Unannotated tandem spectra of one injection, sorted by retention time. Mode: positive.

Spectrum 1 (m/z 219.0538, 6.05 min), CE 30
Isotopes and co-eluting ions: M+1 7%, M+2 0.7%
{"data": [[98.9757,999],[116.9860,658],[134.9963,312],[140.0016,29],[153.0067,29],[177.0066,145],[177.0428,57],[195.0171,38]]}

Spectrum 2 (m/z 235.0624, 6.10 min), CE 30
{"data": [[90.9482,21],[132.9582,999],[132.9787,47],[150.9686,892],[152.9691,36],[155.9739,39],[173.9843,22],[174.9684,51],[174.9897,23],[175.0050,66],[192.9790,136],[192.9999,89],[193.0159,63]]}

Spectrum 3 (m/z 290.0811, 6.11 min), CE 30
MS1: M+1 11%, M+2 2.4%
{"data": [[97.0389,32],[145.9664,54],[163.9767,31],[169.9662,29],[187.9767,325],[205.9874,999],[228.0076,31],[230.0234,35],[246.0183,165],[248.0341,188]]}

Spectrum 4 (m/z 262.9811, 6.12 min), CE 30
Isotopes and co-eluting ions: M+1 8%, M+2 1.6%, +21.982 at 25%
{"data": [[104.9926,999],[119.0191,46],[161.0658,37],[179.0390,22],[206.9877,53],[262.9785,27]]}

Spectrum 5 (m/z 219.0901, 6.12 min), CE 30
{"data": [[98.9757,999],[116.9860,663],[134.9963,309],[140.0016,29],[153.0068,31],[158.0122,21],[177.0066,141],[177.0428,52],[195.0172,37]]}

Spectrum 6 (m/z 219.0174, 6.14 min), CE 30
{"data": [[98.9757,999],[116.9860,685],[134.9964,320],[140.0017,30],[153.0068,23],[158.0123,21],[177.0067,144],[177.0428,60],[195.0171,41]]}

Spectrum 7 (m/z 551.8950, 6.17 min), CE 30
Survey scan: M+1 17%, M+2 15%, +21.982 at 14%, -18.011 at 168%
{"data": [[97.0371,555],[102.0777,244],[181.9986,285],[306.9186,684],[322.9130,447],[492.8779,819],[551.8947,999]]}

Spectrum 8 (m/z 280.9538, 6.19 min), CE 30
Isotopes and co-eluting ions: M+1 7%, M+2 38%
{"data": [[57.0706,106],[58.0739,42],[82.8812,25],[97.0377,45],[98.9756,52],[104.9926,999],[116.9858,35],[149.0229,102],[150.0267,153],[151.0277,138],[161.2110,25],[162.9052,24],[163.0738,23],[179.0016,35],[197.0117,89],[215.0226,29],[272.8229,26]]}

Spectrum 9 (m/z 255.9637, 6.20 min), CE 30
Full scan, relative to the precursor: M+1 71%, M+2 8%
{"data": [[57.0707,203],[81.0707,168],[89.0603,726],[97.0360,280],[105.0337,359],[133.0854,399],[163.0752,999],[239.1491,607]]}

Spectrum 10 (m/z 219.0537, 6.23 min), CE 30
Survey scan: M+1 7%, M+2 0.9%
{"data": [[98.9756,999],[116.9860,684],[134.9963,323],[140.0015,27],[153.0069,25],[158.0122,21],[177.0065,143],[177.0428,57],[195.0172,38]]}

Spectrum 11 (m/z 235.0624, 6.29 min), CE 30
{"data": [[90.9480,24],[101.0602,25],[132.9582,999],[132.9787,35],[150.9687,956],[152.9691,44],[155.9740,42],[173.9844,20],[174.9684,60],[174.9900,22],[175.0050,72],[192.9790,139],[193.0000,95],[193.0160,57]]}

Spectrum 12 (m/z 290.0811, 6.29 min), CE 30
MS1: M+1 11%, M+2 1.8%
{"data": [[97.0384,39],[145.0858,22],[145.9664,45],[163.9768,35],[169.9665,35],[187.9768,294],[205.9875,999],[228.0081,25],[230.0241,38],[246.0187,165],[248.0340,193]]}

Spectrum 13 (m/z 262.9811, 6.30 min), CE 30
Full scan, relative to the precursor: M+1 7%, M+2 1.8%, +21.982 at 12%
{"data": [[98.9757,24],[104.9926,999],[119.0192,37],[161.0295,44],[161.0662,37],[205.9884,20],[206.9887,28],[262.9816,38]]}

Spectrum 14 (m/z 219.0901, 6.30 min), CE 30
{"data": [[98.9757,999],[116.9860,655],[134.9964,319],[140.0017,28],[153.0069,28],[177.0066,139],[177.0429,63],[195.0172,38]]}

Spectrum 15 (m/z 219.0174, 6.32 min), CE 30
{"data": [[98.9757,999],[116.9860,667],[134.9963,319],[140.0016,27],[153.0068,26],[158.0121,20],[177.0066,139],[177.0428,57],[195.0173,37]]}

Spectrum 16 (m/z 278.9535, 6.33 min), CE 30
{"data": [[57.0707,253],[104.9926,56],[149.0231,999],[167.0336,22]]}

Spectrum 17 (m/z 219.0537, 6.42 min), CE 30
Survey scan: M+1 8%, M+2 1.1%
{"data": [[98.9757,999],[116.9861,665],[134.9964,290],[140.0017,26],[153.0069,28],[177.0066,131],[177.0428,58],[195.0173,36]]}

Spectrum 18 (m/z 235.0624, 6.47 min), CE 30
{"data": [[114.9475,21],[132.9582,999],[150.9686,893],[155.9739,37],[173.9844,24],[174.9683,64],[175.0046,79],[192.9791,133],[192.9995,28],[193.0158,55]]}

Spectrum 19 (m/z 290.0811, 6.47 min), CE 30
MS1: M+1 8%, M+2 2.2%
{"data": [[97.0352,38],[145.0856,33],[145.9665,47],[163.9775,33],[169.9669,40],[172.9907,21],[187.9769,301],[205.9874,999],[230.0237,26],[246.0188,159],[248.0342,182]]}

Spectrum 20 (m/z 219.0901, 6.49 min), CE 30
{"data": [[98.9757,999],[116.9861,692],[134.9964,329],[140.0016,29],[153.0067,23],[158.0123,24],[177.0067,142],[177.0430,58],[195.0172,37]]}

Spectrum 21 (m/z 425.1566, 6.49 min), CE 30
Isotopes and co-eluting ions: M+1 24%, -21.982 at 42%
{"data": [[97.0354,24],[103.0640,21],[103.1422,20],[145.8987,19],[152.1106,22],[197.9857,19],[222.9165,21],[425.1564,999]]}

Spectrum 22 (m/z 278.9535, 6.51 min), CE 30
{"data": [[57.0707,246],[104.9926,130],[149.0232,999],[167.0338,21]]}

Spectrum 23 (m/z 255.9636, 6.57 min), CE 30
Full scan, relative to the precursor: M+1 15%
{"data": [[57.0706,339],[59.0498,330],[89.0601,626],[97.0383,257],[133.0858,390],[163.0743,999],[196.1414,757],[196.9507,271],[239.1487,688],[255.9630,272]]}

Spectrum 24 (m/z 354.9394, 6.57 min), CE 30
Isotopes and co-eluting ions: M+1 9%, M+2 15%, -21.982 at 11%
{"data": [[74.0895,134],[97.0366,272],[180.9780,925],[198.9886,999],[211.8487,138],[224.0746,119],[312.9178,214],[316.1886,139],[354.9404,152]]}

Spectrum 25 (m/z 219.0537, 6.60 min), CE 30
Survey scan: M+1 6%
{"data": [[98.9757,999],[116.9860,665],[134.9963,315],[140.0018,32],[153.0067,26],[177.0067,154],[177.0428,68],[195.0173,45]]}

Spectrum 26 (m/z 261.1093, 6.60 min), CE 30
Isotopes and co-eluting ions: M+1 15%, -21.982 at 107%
{"data": [[57.9227,7],[97.0360,17],[122.1101,8],[138.9372,8],[139.0722,12],[149.0230,23],[176.9805,17],[203.9852,8],[204.9997,9],[210.2202,8],[229.9892,8],[261.1088,999]]}

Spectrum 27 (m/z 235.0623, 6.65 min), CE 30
{"data": [[132.9581,999],[150.9686,906],[155.9738,37],[173.9845,23],[174.9681,59],[175.0046,76],[192.9791,129],[193.0157,57]]}

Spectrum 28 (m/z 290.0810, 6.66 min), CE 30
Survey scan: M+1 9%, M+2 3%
{"data": [[57.0708,21],[97.0357,22],[145.9663,46],[169.9666,36],[172.9897,31],[186.2217,20],[187.9767,297],[198.2215,56],[205.9873,999],[228.0087,24],[230.0242,32],[246.0188,161],[248.0342,188],[265.9110,22],[272.2574,44]]}

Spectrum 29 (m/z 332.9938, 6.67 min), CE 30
{"data": [[97.0359,37],[98.9756,523],[98.9845,114],[105.0336,47],[106.0370,45],[113.0594,22],[116.9861,210],[134.9961,81],[149.0595,665],[150.0628,667],[176.9900,49],[248.9359,41],[272.9364,283],[276.9092,49],[290.9468,999],[300.9140,24],[308.9573,124],[313.9636,45],[318.9167,25]]}

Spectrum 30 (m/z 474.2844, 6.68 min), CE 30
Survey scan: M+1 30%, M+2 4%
{"data": [[88.1125,999]]}

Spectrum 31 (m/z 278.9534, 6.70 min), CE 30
{"data": [[57.0707,244],[104.9926,170],[149.0231,999]]}

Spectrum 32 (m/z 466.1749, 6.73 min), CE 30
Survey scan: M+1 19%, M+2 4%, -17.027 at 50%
{"data": [[55.9165,23],[57.0707,42],[75.0754,26],[83.0496,67],[97.0331,26],[97.0386,44],[146.8475,23],[331.9302,24],[337.0225,437],[390.8193,28],[393.0856,999],[403.2363,35],[414.4100,27],[449.1480,250]]}

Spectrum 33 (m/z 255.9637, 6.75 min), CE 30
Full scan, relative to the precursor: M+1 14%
{"data": [[57.0706,540],[59.0498,450],[69.0705,485],[71.0861,319],[81.0704,327],[89.0601,999],[95.0860,586],[97.0359,408],[97.1015,516],[105.0336,774],[121.1009,304],[133.0860,665],[163.0753,986],[196.9509,534],[203.1793,379],[239.1484,821]]}

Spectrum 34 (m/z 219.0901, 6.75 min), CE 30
{"data": [[98.9757,999],[116.9860,660],[134.9963,311],[140.0016,29],[153.0067,25],[158.9961,20],[177.0066,140],[177.0428,61],[195.0172,39]]}

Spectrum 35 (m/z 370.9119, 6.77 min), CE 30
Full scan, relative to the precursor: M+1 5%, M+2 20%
{"data": [[57.9634,73],[91.0435,79],[97.0334,85],[97.0391,83],[146.1910,84],[196.9503,999],[280.0638,99],[289.0801,86]]}

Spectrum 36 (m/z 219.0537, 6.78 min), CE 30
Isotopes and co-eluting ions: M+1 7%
{"data": [[98.9757,999],[116.9860,690],[134.9963,303],[140.0018,35],[153.0068,27],[177.0066,149],[177.0429,68],[195.0171,33]]}

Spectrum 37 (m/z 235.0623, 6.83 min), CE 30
{"data": [[114.9474,20],[132.9581,999],[150.9686,886],[155.9739,38],[173.9844,20],[174.9682,58],[175.0046,71],[192.9791,118],[193.0157,65]]}

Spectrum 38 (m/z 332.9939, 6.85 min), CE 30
{"data": [[97.0367,38],[98.9757,507],[98.9846,157],[105.0339,62],[106.0368,42],[116.9861,287],[134.9963,80],[149.0596,890],[150.0629,893],[176.9893,52],[201.8108,24],[230.9258,33],[248.9364,49],[266.9492,28],[272.9360,302],[276.9079,41],[290.9129,36],[290.9468,999],[308.9216,23],[308.9576,92],[313.9635,48]]}

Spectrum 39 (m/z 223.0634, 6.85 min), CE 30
{"data": [[57.0706,34],[93.0702,23],[95.0860,21],[97.0390,25],[102.9685,141],[105.0338,23],[107.0858,27],[119.0492,26],[120.9788,98],[121.1010,39],[138.9894,45],[149.0231,999],[163.1480,32],[177.0545,192],[177.1637,44],[205.1569,32],[207.0322,44],[209.0121,31],[223.0629,369]]}

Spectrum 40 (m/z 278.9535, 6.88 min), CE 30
{"data": [[57.0707,254],[104.9926,187],[149.0231,999]]}

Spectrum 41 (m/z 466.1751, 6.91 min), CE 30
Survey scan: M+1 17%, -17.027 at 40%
{"data": [[64.9372,46],[83.0497,67],[97.0357,94],[98.0029,43],[146.0354,46],[146.9324,51],[337.0222,492],[337.0563,65],[339.7411,49],[393.0858,999],[393.1349,35],[449.1489,286],[456.0363,47]]}

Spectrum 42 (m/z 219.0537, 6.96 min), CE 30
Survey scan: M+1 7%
{"data": [[98.9757,999],[116.9860,683],[134.9964,328],[140.0017,27],[153.0069,27],[158.0119,22],[177.0066,138],[177.0430,61],[195.0174,38]]}

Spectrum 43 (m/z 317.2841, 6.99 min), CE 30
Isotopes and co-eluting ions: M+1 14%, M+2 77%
{"data": [[57.0707,32],[71.0861,8],[85.1018,14],[88.0762,21],[97.0381,11],[98.9754,15],[105.0337,10],[113.0760,81],[149.0594,37],[150.0632,40],[151.0649,22],[230.2479,9],[232.9595,13],[256.2636,63],[256.9609,12],[274.2733,67],[274.9698,155],[281.2628,368],[292.9796,37],[299.1649,8],[299.2732,31],[317.2841,999]]}

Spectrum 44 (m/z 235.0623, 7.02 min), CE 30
{"data": [[114.9475,20],[132.9581,999],[150.9686,838],[155.9739,37],[174.9683,55],[175.0047,75],[192.9791,116],[193.0153,57]]}

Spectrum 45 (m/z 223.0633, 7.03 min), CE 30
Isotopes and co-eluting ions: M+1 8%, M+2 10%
{"data": [[57.0706,66],[71.9853,121],[81.0704,26],[83.0860,22],[95.0859,29],[97.0347,38],[97.0648,22],[102.9685,119],[107.0856,39],[109.1016,25],[120.9788,112],[121.1011,35],[135.0807,35],[135.1169,22],[138.9893,49],[149.0231,999],[177.0546,136],[181.0002,24],[205.1581,39],[207.0312,112],[209.0112,42],[223.0630,721]]}

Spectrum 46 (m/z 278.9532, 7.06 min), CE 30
{"data": [[57.0707,246],[104.9926,157],[149.0231,999],[167.0335,21]]}

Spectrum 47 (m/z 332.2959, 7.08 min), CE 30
{"data": [[105.0337,63],[114.0722,40],[149.0595,999],[290.9464,32],[332.2957,142]]}

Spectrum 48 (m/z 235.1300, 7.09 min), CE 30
{"data": [[114.9476,21],[132.9581,999],[150.9686,907],[155.9738,41],[173.9845,23],[174.9683,55],[175.0046,76],[192.9790,128],[193.0152,63]]}

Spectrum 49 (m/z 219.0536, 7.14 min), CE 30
{"data": [[98.9757,999],[116.9861,703],[134.9964,328],[140.0018,28],[153.0071,26],[158.0121,22],[177.0067,138],[177.0429,68],[195.0173,39]]}

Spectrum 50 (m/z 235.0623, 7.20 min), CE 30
{"data": [[132.9581,999],[150.9686,912],[155.9738,40],[173.9846,21],[174.9683,58],[175.0046,77],[192.9790,122],[193.0157,60]]}

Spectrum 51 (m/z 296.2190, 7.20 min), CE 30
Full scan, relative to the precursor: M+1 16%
{"data": [[59.0498,13],[87.0445,17],[95.0856,12],[97.0329,10],[97.0390,16],[104.9927,27],[105.0340,30],[110.9025,11],[212.9844,13],[214.8428,13],[230.9353,14],[296.2195,999]]}

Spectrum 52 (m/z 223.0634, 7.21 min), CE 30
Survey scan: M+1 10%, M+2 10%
{"data": [[57.0706,67],[81.0703,36],[95.0857,23],[97.0358,24],[102.9686,139],[105.0337,21],[107.0857,45],[109.1012,22],[120.9786,103],[121.1013,36],[138.9892,79],[145.0650,39],[147.1168,27],[149.0231,999],[149.0961,35],[167.0848,25],[177.0542,109],[177.1633,46],[180.9997,28],[205.1581,41],[207.0322,64],[223.0629,332]]}

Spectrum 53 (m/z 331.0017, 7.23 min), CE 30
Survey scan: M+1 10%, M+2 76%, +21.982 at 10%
{"data": [[57.0706,20],[71.9359,29],[71.9402,62],[97.0389,26],[98.9845,999],[113.0758,32],[174.9923,64],[176.9885,136],[252.9954,25],[288.9515,26]]}

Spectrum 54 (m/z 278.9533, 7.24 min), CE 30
{"data": [[57.0707,252],[104.9926,138],[149.0231,999],[167.0337,24]]}

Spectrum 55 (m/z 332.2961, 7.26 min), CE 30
{"data": [[105.0337,67],[114.0722,35],[149.0595,999],[290.9464,25],[296.2751,31],[332.2952,181]]}

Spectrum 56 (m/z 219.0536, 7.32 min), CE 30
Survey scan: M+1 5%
{"data": [[98.9757,999],[116.9860,658],[134.9963,329],[140.0015,28],[153.0070,30],[158.0121,22],[159.0328,22],[177.0067,130],[177.0429,59],[195.0174,40]]}

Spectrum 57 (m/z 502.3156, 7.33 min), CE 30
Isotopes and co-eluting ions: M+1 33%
{"data": [[88.1125,999]]}

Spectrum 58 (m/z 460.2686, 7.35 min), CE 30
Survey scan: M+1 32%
{"data": [[69.0340,36],[107.0855,37],[111.0445,25],[119.0856,999],[129.0549,24],[135.0802,277],[147.0651,25],[281.1385,57],[415.2096,79]]}

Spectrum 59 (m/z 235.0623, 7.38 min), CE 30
{"data": [[132.9581,999],[150.9686,906],[155.9739,40],[173.9843,21],[174.9682,51],[175.0046,76],[192.9789,113],[193.0155,63]]}

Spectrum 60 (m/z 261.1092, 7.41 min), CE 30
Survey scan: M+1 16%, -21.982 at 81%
{"data": [[57.0705,58],[95.0857,24],[97.0380,32],[137.1318,40],[146.8125,18],[149.0226,46],[176.9805,43],[199.1685,62],[243.0990,21],[261.1087,999]]}

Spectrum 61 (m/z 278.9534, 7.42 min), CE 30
{"data": [[57.0707,251],[104.9926,144],[149.0231,999],[167.0336,21]]}

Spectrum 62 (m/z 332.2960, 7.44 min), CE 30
{"data": [[105.0337,69],[114.0722,23],[149.0595,999],[296.2748,57],[332.2952,190]]}

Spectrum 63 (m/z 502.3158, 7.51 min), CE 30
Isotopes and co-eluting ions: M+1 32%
{"data": [[88.1126,999]]}

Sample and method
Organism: Mus musculus
Mass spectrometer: Thermo Q Exactive Plus Orbitrap
Study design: Mouse N2A cells lacking Piezo1 were transfected with an empty tdTomato vector (mock), TMEM120A or TMEM120B. Lipid profiles were compared to test whether TMEM120A changes cellular lipid content, which could explain its inhibition of PIEZO2 channels.
Time: 48 hours after transfection
Strain: N2A Piezo1 knockout cell line
Method: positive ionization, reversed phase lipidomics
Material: Neuro2A cells
Sample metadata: chromatography: Reversed phase; Agilent InfinityLab Poroshell 120 EC-C18 (100 x 3mm,2.7um)
Dataset: Analysis of lipid profiles of N2A-Pz1-KO cells expressing tdTOMATO-vector (mock), TMEM120A, or TMEM120B
Accession: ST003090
